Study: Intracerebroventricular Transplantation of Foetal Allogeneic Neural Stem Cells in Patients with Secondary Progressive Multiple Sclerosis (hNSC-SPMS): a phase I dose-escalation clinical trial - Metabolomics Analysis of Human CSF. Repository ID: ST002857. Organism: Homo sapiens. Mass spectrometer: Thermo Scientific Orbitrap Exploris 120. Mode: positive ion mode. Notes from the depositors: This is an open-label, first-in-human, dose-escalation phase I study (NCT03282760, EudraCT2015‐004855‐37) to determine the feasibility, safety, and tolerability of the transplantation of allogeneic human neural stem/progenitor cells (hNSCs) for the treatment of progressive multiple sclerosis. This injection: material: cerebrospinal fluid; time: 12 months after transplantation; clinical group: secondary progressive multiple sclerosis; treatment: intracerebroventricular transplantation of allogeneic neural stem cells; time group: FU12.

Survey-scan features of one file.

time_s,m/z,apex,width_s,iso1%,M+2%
57,305.0980,2.6e5,5,12,-
57,99.0139,1.9e5,2,-,-
57,191.0550,8.8e4,5,-,-
57,360.3190,8.0e4,59,-,-
57,148.0604,5.6e4,6,-,-
57,120.0890,5.2e4,55,-,-
57,291.0700,5.1e4,2,-,-
57,142.9665,8.8e4,8,-,-
57,190.9875,1.8e5,8,-,-
57,126.9717,1.4e5,8,-,-
57,174.9567,6.1e4,30,-,-
57,183.0486,5.6e4,4,-,-
57,449.2941,4.6e4,25,-,-
57,269.0881,4.1e4,2,-,-
57,281.2475,9.4e4,68,-,-
57,214.0035,7.3e4,8,-,-
58,170.9816,9.8e4,8,-,-
58,595.1374,6.6e4,59,-,-
58,110.5219,7.7e4,7,-,-
58,101.0118,5.0e4,6,-,-
58,249.0540,3.9e4,4,-,-
59,373.0981,3.0e5,68,-,-
59,155.0028,5.6e4,5,-,-
59,90.0084,1.0e5,3,-,-
60,99.0138,2.1e5,2,-,-
60,120.0809,3.0e5,3,-,-
60,448.2907,1.9e5,29,-,-
61,158.1540,9.9e4,1,-,-
61,90.0551,9.8e4,8,-,-
62,508.1887,4.3e4,19,-,-
62,556.1726,4.7e4,42,-,-
62,464.1304,2.8e5,61,-,-
62,197.9848,5.6e4,6,-,-
62,214.9876,4.3e4,5,-,-
63,99.0139,2.2e5,3,-,-
63,203.9715,9.8e4,7,-,-
63,262.0134,4.0e4,8,-,-
63,244.9981,1.6e5,8,-,-
64,218.1387,9.6e4,5,-,-
64,221.9821,9.5e4,6,-,-
64,257.1132,5.4e4,7,-,-
64,70.0125,1.4e5,49,-,-
64,168.0631,1.1e5,6,-,-
64,391.0912,9.9e4,55,-,-
64,237.2213,7.7e4,66,-,-
64,110.5219,6.7e4,3,-,-
64,261.0041,4.3e4,5,-,-
64,129.0660,1.1e5,9,-,-
64,299.0793,5.1e4,59,-,-
64,194.1176,4.2e4,9,-,-
65,153.0659,1.5e5,7,-,-
65,188.0706,4.2e4,4,-,-
65,110.5417,4.4e4,41,-,-
65,283.1904,4.4e4,65,-,-
65,271.0925,3.9e4,5,-,-
66,90.0085,1.3e5,7,-,-
66,71.0290,6.8e4,10,-,-
66,434.1407,4.6e4,4,-,-
67,314.2771,1.5e5,67,-,-
67,110.5218,7.6e4,2,-,-
67,116.9621,4.1e4,53,-,-
67,100.0114,6.1e5,61,-,-
67,149.0449,1.0e5,55,-,-
67,91.0276,5.5e4,36,-,-
67,230.9848,4.0e4,6,-,-
67,230.9884,3.9e4,6,-,-
67,329.1596,6.3e5,84,-,-
67,250.9907,7.2e4,7,-,-
67,222.9958,3.9e4,6,-,-
68,217.9566,2.4e5,7,-,-
68,204.9852,1.1e5,6,-,-
68,209.9641,9.9e4,6,-,-
68,189.9617,8.5e4,7,-,-
68,176.0318,5.1e4,8,-,-
68,465.1271,1.7e5,63,-,-
68,204.0267,1.1e5,8,-,-
68,250.0506,4.0e4,5,-,-
68,194.0424,6.0e4,6,-,-
68,108.0151,4.0e4,33,-,-
69,233.9797,5.5e4,5,-,-
69,234.9770,4.2e4,6,-,-
69,90.5071,3.5e5,64,-,-
69,81.5206,3.3e5,49,-,-
69,116.0528,2.1e5,8,-,-
69,101.5090,1.0e5,57,-,-
69,207.9723,6.5e4,6,-,-
69,485.8121,5.5e4,55,-,-
69,78.9990,4.4e4,8,-,-
70,110.5218,7.1e4,2,-,-
70,467.8015,5.7e4,56,-,-
71,629.1956,6.3e4,58,-,-
71,234.9470,4.7e4,39,-,-
71,110.5218,1.1e5,2,-,-
71,90.0084,1.1e5,3,-,-
72,155.0028,7.9e4,6,-,-
72,101.0118,5.5e4,12,-,-
72,262.1034,4.6e4,13,-,-
73,112.5197,4.3e4,3,-,-
73,91.5048,1.3e5,61,-,-
73,90.0085,1.2e5,2,-,-
